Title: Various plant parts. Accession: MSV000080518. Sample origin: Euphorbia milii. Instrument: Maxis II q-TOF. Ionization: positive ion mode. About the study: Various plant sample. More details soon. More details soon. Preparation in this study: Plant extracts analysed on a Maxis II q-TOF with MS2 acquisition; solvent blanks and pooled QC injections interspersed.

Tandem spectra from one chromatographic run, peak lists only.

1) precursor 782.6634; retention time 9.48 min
142.1585 307
210.1840 244
212.1998 82
226.1791 52
228.1937 61
334.3085 40
335.2926 96
352.3192 999
353.3234 114
413.3427 72

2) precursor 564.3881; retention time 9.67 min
109.1008 175
191.1794 157
203.1769 124
245.1509 168
315.2285 226
435.3245 554
453.3358 312
495.3394 237
513.3542 999
514.3579 167

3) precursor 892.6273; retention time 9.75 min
317.2823 21
335.2926 209
336.2958 29
352.3187 999
353.3232 154

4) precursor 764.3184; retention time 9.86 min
148.0749 335
255.0754 106
283.1070 999
284.1098 82
313.1841 22
764.3210 155

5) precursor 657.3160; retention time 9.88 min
148.0754 999
149.0785 54
267.1116 27
285.1220 926
286.1252 83
295.1660 39
313.1775 77
657.3162 156

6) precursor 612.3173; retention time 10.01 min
163.0745 999
171.1165 57
240.0637 77
249.1623 80
253.1207 56
267.1720 334
277.1554 112
295.1674 551
296.1723 76
313.1780 93

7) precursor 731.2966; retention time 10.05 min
120.0438 212
225.1263 47
240.0643 999
241.0667 106
249.1619 122
253.1206 73
267.1725 223
277.1557 186
295.1674 410
313.1776 97

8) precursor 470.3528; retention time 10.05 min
107.0850 213
123.1135 198
125.0955 188
155.0642 260
165.1273 999
329.1761 180
435.3246 338
451.3115 274
452.3166 288
453.3361 998

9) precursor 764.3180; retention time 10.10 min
148.0744 268
149.0802 26
255.0748 41
283.1063 999
284.1083 107
764.3184 116

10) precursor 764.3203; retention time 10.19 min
148.0750 289
283.1070 999
284.1096 74
764.3141 133

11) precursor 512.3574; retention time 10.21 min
147.0781 314
149.0588 205
163.0761 150
177.0514 999
195.0666 595
359.2573 152
425.3040 253
443.3156 955
453.3457 208
461.3273 247

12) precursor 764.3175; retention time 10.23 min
148.0752 300
283.1065 999
284.1109 88
420.1495 23
764.3179 125

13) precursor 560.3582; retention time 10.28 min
225.1291 120
229.1405 544
267.1733 427
277.1549 141
295.1668 999
296.1734 101
313.1783 300
337.2714 249
383.2392 273
491.3723 299

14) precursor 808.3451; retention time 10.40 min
148.0750 202
283.1065 999
284.1101 110
420.1536 31
808.3468 132

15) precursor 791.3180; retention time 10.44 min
120.0435 312
240.0650 999
267.1740 439
277.1568 162
283.1060 311
295.1679 916
313.1797 195
359.1011 299
414.2046 209
432.2139 255

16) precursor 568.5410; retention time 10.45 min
184.1688 217
185.1724 14
354.3351 5
385.3812 17
568.5406 999

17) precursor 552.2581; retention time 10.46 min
120.0435 867
171.1149 163
225.1256 219
249.1606 259
267.1723 845
277.1564 189
295.1682 999
313.1772 252
414.2058 310
432.2156 211

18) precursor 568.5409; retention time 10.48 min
184.1688 143
185.1718 11
385.3767 13
568.5402 999

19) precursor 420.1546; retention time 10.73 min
109.0983 48
123.0776 46
145.0982 34
148.0749 999
149.0801 67
155.0718 80
283.1069 780
284.1099 76
401.3322 37
403.3313 31

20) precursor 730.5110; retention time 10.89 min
93.0691 705
95.0854 739
109.1007 999
121.0991 669
135.1141 695
155.1058 611
229.1410 924
241.1443 691
337.2724 686
730.5107 813

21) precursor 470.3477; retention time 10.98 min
95.0843 299
109.0981 90
123.0795 999
123.1155 77
141.0907 191
245.2236 133
385.3089 432
386.3108 109
453.3363 570
454.3427 83

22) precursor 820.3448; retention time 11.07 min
120.0434 61
134.0588 134
251.0802 54
267.1729 102
269.0918 999
270.0940 91
295.1680 167
388.1311 41
432.2161 54
820.3395 65

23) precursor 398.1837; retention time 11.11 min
134.0597 683
136.0386 258
251.0811 125
269.0916 999
270.0949 174
273.0859 121
295.1682 140
313.1777 102
379.3354 137
380.3381 77

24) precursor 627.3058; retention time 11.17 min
134.0595 999
135.0612 52
251.1795 42
253.0952 74
269.1889 134
271.1071 608
279.1729 83
297.1832 68
430.2321 99
627.3044 79

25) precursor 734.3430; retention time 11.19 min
148.0754 369
265.0957 20
283.1073 999
284.1092 93
420.1565 91
734.3427 114

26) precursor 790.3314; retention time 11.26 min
148.0750 269
283.1070 999
284.1087 112
420.1496 27
790.3334 128

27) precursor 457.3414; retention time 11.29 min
95.0851 125
151.1109 125
397.3087 963
398.3127 211
421.3400 209
423.3587 147
439.3543 999
440.3575 231
441.3725 127
457.3346 908

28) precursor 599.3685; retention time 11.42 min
151.1128 322
171.1122 81
211.1092 92
225.1306 136
267.1734 356
277.1533 160
295.1666 999
301.2163 118
313.1806 204
337.1827 73

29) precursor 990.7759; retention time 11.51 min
253.2157 67
409.3446 21
423.3606 42
441.3723 152
442.3728 31
459.3826 999
460.3859 196
481.3644 38

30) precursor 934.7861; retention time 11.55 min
253.2157 67
423.3587 32
441.3719 133
442.3733 28
459.3826 999
460.3852 235

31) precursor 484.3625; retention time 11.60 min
95.0848 405
109.1008 517
121.0641 487
123.0822 548
133.0651 920
149.0574 735
399.3293 861
425.3481 521
467.3640 411
484.3619 999

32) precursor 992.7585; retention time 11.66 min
261.2214 80
399.3252 57
415.3555 71
425.3406 197
443.3504 806
444.3561 106
461.3611 999
462.3660 145
478.3897 124
481.3670 118

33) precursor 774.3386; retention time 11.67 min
265.0931 31
283.1058 80
313.1774 65
384.1308 40
402.1449 999
403.1481 137
774.3368 229

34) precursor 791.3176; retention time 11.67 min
120.0426 136
240.0645 999
249.1628 180
267.1744 516
277.1560 284
295.1691 745
296.1693 96
313.1786 231
337.1805 215
355.1900 304

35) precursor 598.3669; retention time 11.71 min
107.0487 171
191.1415 175
225.1262 165
227.1054 156
239.1794 130
249.1624 158
267.1725 623
277.1584 252
295.1684 999
313.1790 381

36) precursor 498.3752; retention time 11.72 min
95.0852 123
109.1014 95
123.1160 85
163.0750 161
181.0851 999
249.2569 273
429.3369 270
437.3410 122
438.3431 79
498.3694 133

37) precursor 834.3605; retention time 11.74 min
148.0751 259
265.0981 21
283.1070 999
284.1083 91
313.2729 48
834.3629 113

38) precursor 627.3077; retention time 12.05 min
134.0594 999
159.0797 90
213.1288 85
229.1211 130
251.1783 107
253.0975 375
269.1878 272
271.1068 199
279.1756 292
297.1818 190

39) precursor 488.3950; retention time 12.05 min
109.0989 67
177.1239 107
207.1746 88
333.2409 140
387.2873 107
453.3386 368
454.3376 77
470.3652 65
471.3797 999
472.3904 189

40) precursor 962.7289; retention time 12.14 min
119.0828 213
135.0422 165
135.0793 139
147.0791 999
163.0744 263
165.0907 233
385.3462 132
413.3405 740
414.3454 163
429.3396 169

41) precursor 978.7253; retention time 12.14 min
95.0490 300
95.0842 267
107.0495 331
123.0424 339
135.0438 488
135.0802 366
147.0805 999
163.0742 551
165.0904 250
413.3415 438

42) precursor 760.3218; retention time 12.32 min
120.0443 32
251.0803 251
267.1699 21
269.0909 225
313.1785 119
370.1179 58
388.1278 999
389.1310 134
760.3208 53

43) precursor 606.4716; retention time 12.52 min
165.1263 262
203.1793 168
249.1844 230
269.2244 106
403.3333 256
421.3453 803
422.3495 165
439.3568 423
555.4401 999
556.4422 218

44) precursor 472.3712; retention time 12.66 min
123.1164 67
196.0700 90
213.0757 158
325.3094 74
419.3308 71
437.3401 668
438.3447 133
454.3397 144
455.3493 999
456.3566 172

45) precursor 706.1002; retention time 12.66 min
109.1002 87
161.1311 69
163.1472 75
207.1731 69
217.1938 139
407.3668 164
425.3776 406
426.3810 132
441.3722 999
442.3756 347

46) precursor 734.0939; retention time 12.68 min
109.1011 252
161.1308 142
189.1646 98
217.1953 158
407.3646 276
425.3787 446
426.3790 128
439.3186 179
441.3700 999
442.3746 248

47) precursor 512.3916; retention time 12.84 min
95.0500 517
95.0847 517
107.0477 403
109.1004 549
121.0633 442
133.0639 623
147.0778 630
149.0582 464
165.0880 431
427.3526 999

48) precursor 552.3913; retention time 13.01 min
95.0849 939
119.0849 730
121.1010 758
145.1001 605
149.0958 791
161.0950 999
207.2115 819
343.2967 984
424.3335 879
440.3293 679

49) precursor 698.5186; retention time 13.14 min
95.0854 403
149.1311 441
229.1424 365
261.2184 575
269.1745 704
277.2133 462
335.2574 999
351.2538 391
529.3860 874
613.4865 579

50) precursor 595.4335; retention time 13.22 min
109.1002 252
123.0815 270
181.1221 520
191.1790 502
269.2239 999
314.1834 347
379.2997 473
397.3046 530
437.3440 949
455.3488 647

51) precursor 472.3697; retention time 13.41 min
127.0720 210
151.1094 185
163.0736 191
195.0686 180
380.2935 164
395.3300 704
437.3432 999
453.3593 184
454.3446 210
455.3478 951

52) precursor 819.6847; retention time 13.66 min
355.3362 36
365.3200 212
366.3222 28
383.3307 999
384.3338 190
401.3409 174
402.3412 30
419.3515 158
420.3572 21

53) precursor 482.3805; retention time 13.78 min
95.0851 358
123.0797 999
137.0602 239
141.0904 296
151.1116 496
165.0895 242
191.1774 205
423.3578 267
431.3541 186
441.3680 212

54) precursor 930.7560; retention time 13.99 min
203.1784 24
205.1945 25
207.1726 50
217.1961 26
219.1726 22
423.3619 999
424.3651 204
439.3544 49
457.3686 128
458.3738 22

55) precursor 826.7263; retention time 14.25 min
149.1320 98
191.1419 80
207.2103 64
338.3411 999
339.3453 155
393.3491 176
411.3618 518
412.3667 104
471.3819 477
472.3817 95

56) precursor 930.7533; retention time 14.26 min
205.1939 39
207.1731 39
327.2668 59
405.3489 38
421.3441 43
423.3625 999
424.3638 195
439.3561 65
457.3667 321
458.3726 64

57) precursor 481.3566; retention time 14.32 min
95.0841 513
123.0798 583
141.0913 363
151.1100 232
207.1731 205
403.3397 168
421.3459 999
422.3470 190
445.3674 490
446.3711 354

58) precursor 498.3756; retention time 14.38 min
95.0855 703
123.0792 999
139.1098 365
141.0905 848
151.1105 558
169.1213 222
189.1631 289
439.3458 434
479.3510 382
480.3530 368

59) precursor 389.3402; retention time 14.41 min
95.0846 96
97.1005 22
113.1314 22
123.0795 90
141.0899 152
149.0232 999
167.0333 237
279.1591 22
361.3440 34
389.3430 26

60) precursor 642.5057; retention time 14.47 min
109.1001 132
165.1254 229
203.1784 194
249.1852 247
403.3339 250
421.3462 999
422.3497 209
439.3548 522
607.4727 702
608.4725 143

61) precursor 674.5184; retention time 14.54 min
213.1143 105
215.1236 122
227.1268 117
259.2059 150
275.2013 167
313.2742 999
314.2773 106
349.2351 174
453.3578 136
589.4807 179

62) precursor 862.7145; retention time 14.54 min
95.0853 155
123.0804 773
141.0908 260
219.1744 134
249.2579 519
359.3307 100
387.3254 121
389.3419 999
390.3458 120
405.3366 355

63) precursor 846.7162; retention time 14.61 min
95.0855 131
109.1011 61
123.0799 625
123.1148 72
137.1325 66
141.0904 252
249.2566 560
389.3423 999
390.3424 131
405.3370 148

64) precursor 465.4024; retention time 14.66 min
109.1030 265
123.0811 999
149.0968 315
151.1113 953
187.1508 250
189.1601 300
405.3543 679
415.3580 224
447.4113 539
448.4104 376

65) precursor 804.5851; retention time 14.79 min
261.2218 373
269.1714 235
313.2728 999
335.2582 491
351.2537 115
467.3698 108
507.4045 511
573.4838 122
591.4985 494
592.5011 141

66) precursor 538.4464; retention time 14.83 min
95.0848 98
119.0857 324
145.1010 87
147.0800 900
149.0945 125
159.1158 93
165.0903 290
441.4094 310
469.4039 999
470.4052 165

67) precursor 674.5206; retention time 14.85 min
109.1006 104
155.1072 111
239.2367 104
241.1430 431
259.2060 138
313.2734 999
314.2763 116
467.3748 467
479.3737 147
589.4816 225

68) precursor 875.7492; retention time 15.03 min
383.3656 25
393.3511 209
394.3567 39
411.3621 999
411.4340 28
412.3660 164
429.3717 204
430.3706 23
447.3832 138

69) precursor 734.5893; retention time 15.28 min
165.1260 255
191.1793 186
249.1833 157
269.2293 254
397.3153 257
403.3318 212
421.3459 950
439.3550 545
683.5620 999
684.5638 280

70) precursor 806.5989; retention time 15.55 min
229.1440 72
263.2359 219
313.2726 999
314.2726 99
337.2738 423
373.1884 85
467.3719 492
468.3771 68
575.4990 201
593.5118 64

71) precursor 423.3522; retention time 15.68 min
119.0856 212
123.0813 158
137.0943 109
147.0802 999
148.0833 104
151.1106 132
165.0905 629
181.0851 483
199.0962 665
405.3491 121

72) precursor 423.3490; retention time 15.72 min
108.0562 93
119.0850 215
137.0961 87
147.0802 999
164.0827 71
165.0910 707
181.0861 416
182.0892 112
199.0965 669
423.3525 335

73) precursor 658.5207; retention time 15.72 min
151.1117 104
227.1281 999
228.1288 82
277.2148 177
313.2732 542
314.2802 91
351.2556 223
467.3674 102
483.3703 128
589.4816 187

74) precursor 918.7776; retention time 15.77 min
95.0856 124
123.0807 561
141.0914 226
151.1118 244
249.2582 118
277.2894 274
415.3582 125
417.3747 999
418.3775 153
433.3686 307

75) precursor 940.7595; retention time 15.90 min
119.0851 255
135.0802 49
147.0805 137
163.0742 106
165.0906 453
389.3412 999
390.3453 167
405.3365 46
423.3497 94
440.3750 68

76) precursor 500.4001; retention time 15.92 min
95.0854 75
137.1316 123
151.1465 65
191.1803 57
273.2227 73
405.3529 71
423.3623 999
424.3650 161
483.3677 90
500.3968 113

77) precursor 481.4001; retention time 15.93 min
123.0803 409
137.0961 772
151.1119 999
152.1124 242
421.3488 211
445.3693 423
446.3723 340
463.3774 620
463.4180 354
464.3755 400

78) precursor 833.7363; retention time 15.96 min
81.0332 100
95.0855 162
109.1008 78
123.0796 999
141.0909 177
151.1118 218
169.1202 67
277.2918 118
417.3746 93
833.7413 470

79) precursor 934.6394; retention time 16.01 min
415.1759 390
471.2396 560
527.3007 999
581.2405 398
637.3022 588
693.3645 726
694.3663 230
749.4279 880
750.4294 269
934.6407 610

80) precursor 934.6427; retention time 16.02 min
415.1761 437
471.2388 592
527.3010 999
581.2395 455
637.3005 598
693.3643 794
731.4180 256
749.4268 962
750.4309 290
934.6432 574

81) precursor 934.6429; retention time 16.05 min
415.1770 243
471.2379 401
527.3012 634
581.2401 278
637.3005 471
693.3640 706
749.4301 999
750.4304 355
805.4912 262
934.6437 655

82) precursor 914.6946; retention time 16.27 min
95.0853 339
147.1161 206
235.2056 230
251.2008 333
433.3670 305
491.3749 766
507.3689 286
543.4415 336
559.4375 393
914.6966 999

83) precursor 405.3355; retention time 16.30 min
107.0491 69
107.0834 22
135.0801 725
136.0839 66
163.0753 999
164.0790 83
181.0882 86
405.3374 189

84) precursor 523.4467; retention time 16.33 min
105.0331 115
109.1002 195
151.1123 238
161.1354 101
163.0764 131
177.1285 141
191.1824 342
219.1759 137
425.3413 190
483.3800 999

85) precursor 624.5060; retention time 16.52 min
95.0850 159
133.1015 156
147.1152 174
161.1319 176
259.2060 785
260.2072 178
277.1823 299
313.2740 999
333.2446 534
589.4747 628

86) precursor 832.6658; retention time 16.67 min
165.1265 660
201.1636 206
203.1833 358
249.1856 256
397.3096 259
403.3379 229
421.3472 999
439.3560 725
747.6287 225
781.6309 684

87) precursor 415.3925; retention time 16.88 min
73.0638 84
95.0850 212
151.1116 196
155.1034 210
156.1140 111
215.1800 99
379.3861 128
397.3395 116
398.3637 88
415.3934 999

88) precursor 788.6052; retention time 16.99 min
109.0979 524
121.1009 518
137.1307 697
147.1192 696
161.1328 834
163.1475 539
393.3534 999
409.3826 540
425.3401 850
427.3715 611

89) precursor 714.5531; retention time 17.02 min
235.2049 87
313.2750 88
407.2777 289
411.3110 999
412.3132 116
423.2760 242
547.4720 537
548.4745 118
563.4619 236
714.5514 255

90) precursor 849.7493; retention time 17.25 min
177.1640 276
189.1637 111
191.1792 108
195.1743 96
203.1788 125
217.1953 63
407.3685 614
408.3703 119
425.3793 999
426.3821 173

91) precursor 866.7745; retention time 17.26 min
177.1629 129
189.1645 50
191.1790 49
195.1739 79
203.1789 69
407.3679 355
408.3691 58
425.3790 999
426.3823 157
442.4049 146

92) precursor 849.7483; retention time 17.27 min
177.1638 250
189.1632 97
191.1795 89
195.1743 101
203.1793 112
217.1953 51
407.3686 537
408.3709 110
425.3801 999
426.3817 192

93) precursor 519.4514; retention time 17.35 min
135.1202 592
149.1311 871
161.1342 915
163.1486 600
189.1593 999
193.1615 663
406.3589 674
423.3574 636
424.3716 980
484.3834 780

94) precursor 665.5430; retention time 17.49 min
109.0998 478
114.0989 542
137.0923 505
155.0781 441
165.0962 518
183.1115 999
187.1468 448
203.1794 455
421.3398 642
423.3667 481

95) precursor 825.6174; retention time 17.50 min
334.1647 362
335.1662 38
352.1758 999
353.1838 123
464.3035 248
465.3142 42
524.3219 60
576.4243 55
636.4458 67
825.6061 84

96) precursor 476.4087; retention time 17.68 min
107.0509 39
135.0804 318
137.0969 45
151.1109 187
152.1147 28
163.0748 999
164.0791 55
181.0860 81
459.3816 155
460.3897 32

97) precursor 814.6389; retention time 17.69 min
235.2043 96
255.1584 999
507.3730 144
511.3969 880
512.4003 143
523.3542 132
547.4720 268
693.5277 141
745.5923 201
814.6426 228

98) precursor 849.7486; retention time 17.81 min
163.1482 83
177.1638 86
205.1953 61
231.2108 77
245.2265 50
299.2743 85
407.3690 268
408.3710 55
425.3799 999
426.3824 179

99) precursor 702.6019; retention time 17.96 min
165.1270 257
201.1653 108
203.1783 206
249.1851 296
403.3377 201
421.3464 803
422.3500 157
439.3590 464
667.5698 999
668.5667 285

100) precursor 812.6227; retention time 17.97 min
109.0982 203
313.2728 134
467.3635 174
495.4021 121
505.3552 310
509.3856 999
521.3779 118
547.4616 234
563.4771 143
812.6216 583
